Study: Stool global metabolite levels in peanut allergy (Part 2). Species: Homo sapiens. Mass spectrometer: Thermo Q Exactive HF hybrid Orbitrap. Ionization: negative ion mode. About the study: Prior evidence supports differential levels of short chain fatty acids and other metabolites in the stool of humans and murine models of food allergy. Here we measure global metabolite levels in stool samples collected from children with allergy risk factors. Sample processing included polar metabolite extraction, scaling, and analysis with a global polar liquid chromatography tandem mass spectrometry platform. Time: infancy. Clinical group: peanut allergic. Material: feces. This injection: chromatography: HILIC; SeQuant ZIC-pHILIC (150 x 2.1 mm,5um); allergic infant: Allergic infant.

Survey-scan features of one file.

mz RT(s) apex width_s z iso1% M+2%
228.073 197 1.7e5 13 - - -
554.348 197 1.6e5 14 - - -
517.284 197 1.6e5 15 1 35 -
449.291 197 1.3e5 14 - - -
297.109 197 1.2e5 16 - - -
331.249 197 1.2e5 16 - - -
273.144 197 1.1e5 15 - - -
161.073 197 1.1e5 9 - - -
359.198 197 1.1e5 9 - - -
291.144 197 9.4e4 29 - - -
457.154 197 8.5e4 10 - - -
468.215 197 7.2e4 14 - - -
428.219 197 5.8e4 13 - - -
376.140 197 5.5e4 13 - - -
311.106 197 5.2e4 18 - - -
448.224 197 5.1e4 9 - - -
255.150 197 5.0e4 14 - - -
255.075 197 4.6e4 7 - - -
384.063 199 2.8e5 17 - - -
247.162 199 2.4e5 22 2 32 -
313.108 199 1.9e5 13 - - -
512.268 199 1.5e5 11 - - -
450.331 199 1.4e5 15 - - -
403.270 199 1.4e5 13 - - -
416.198 199 1.3e5 18 - - -
248.170 199 1.2e5 18 - - -
404.090 199 1.1e5 7 - - -
425.201 199 9.3e4 13 - - -
268.168 199 8.0e4 14 - - -
495.333 199 7.1e4 13 - - -
462.294 199 7.1e4 11 - - -
292.133 199 7.0e4 30 - - -
245.565 199 6.8e4 9 - - -
271.166 199 6.5e4 11 - - -
313.138 199 6.1e4 11 - - -
493.317 199 5.4e4 12 - - -
195.086 199 5.4e4 23 - - -
270.184 199 5.4e4 9 - - -
395.244 199 5.0e4 10 - - -
213.055 201 2.0e5 13 - - -
140.071 201 1.8e5 11 - - -
520.365 201 1.6e5 19 - - -
253.108 201 1.6e5 26 - - -
265.128 201 1.6e5 13 - - -
352.154 201 1.6e5 11 2 41 -
339.156 201 1.5e5 13 - - -
253.137 201 1.1e5 9 - - -
238.108 201 1.0e5 9 - - -
199.097 201 8.5e4 9 - - -
315.135 201 8.3e4 7 - - -
486.253 201 7.8e4 7 - - -
561.274 201 7.6e4 11 - - -
537.343 201 7.6e4 24 - - -
156.066 201 7.4e4 11 - - -
401.233 201 6.8e4 11 - - -
129.091 203 2.4e5 8 - - -
277.155 203 2.3e5 11 - - -
379.212 203 1.9e5 13 - - -
252.991 203 1.7e5 8 - - -
261.616 203 1.3e5 6 - - -
247.575 203 1.3e5 9 - - -
737.411 203 1.2e5 9 - - -
553.295 203 1.1e5 11 - - -
130.087 203 9.7e4 35 - - -
539.359 203 9.0e4 11 - - -
461.291 205 2.4e5 21 - - -
531.227 205 2.2e5 12 - - -
166.054 205 2.1e5 26 - - -
222.110 205 2.1e5 12 - - -
348.657 205 1.6e5 13 2 65 -
79.955 205 1.6e5 23 - - -
306.122 205 1.5e5 22 - - -
246.155 205 1.4e5 28 - - -
415.188 205 1.3e5 10 - - -
435.312 205 1.2e5 11 - - -
213.113 205 1.1e5 20 - - -
264.133 205 1.0e5 6 - - -
397.260 205 5.5e4 13 - - -
434.208 207 3.5e5 12 1 33 -
106.040 207 2.7e5 6 - - -
225.069 207 2.1e5 8 - - -
138.055 207 1.6e5 23 - - -
95.950 207 1.4e5 8 - - -
271.128 209 2.8e5 34 - - -
107.049 209 2.7e5 12 - - -
269.175 211 2.8e5 12 - - -
107.881 211 2.5e5 8 - - -
96.227 211 1.6e5 12 - - -
245.147 211 1.5e5 12 - - -
79.954 211 1.4e5 12 - - -
77.945 211 1.4e5 12 - - -
255.124 211 1.3e5 21 - - -
86.367 211 1.2e5 12 - - -
171.102 211 1.1e5 18 - - -
121.791 211 1.0e5 12 - - -
185.081 212 3.4e5 6 - - -
451.307 212 3.3e5 14 - - -
227.101 212 3.3e5 14 - - -
271.155 212 1.7e5 18 - - -
233.147 212 1.6e5 25 - - -
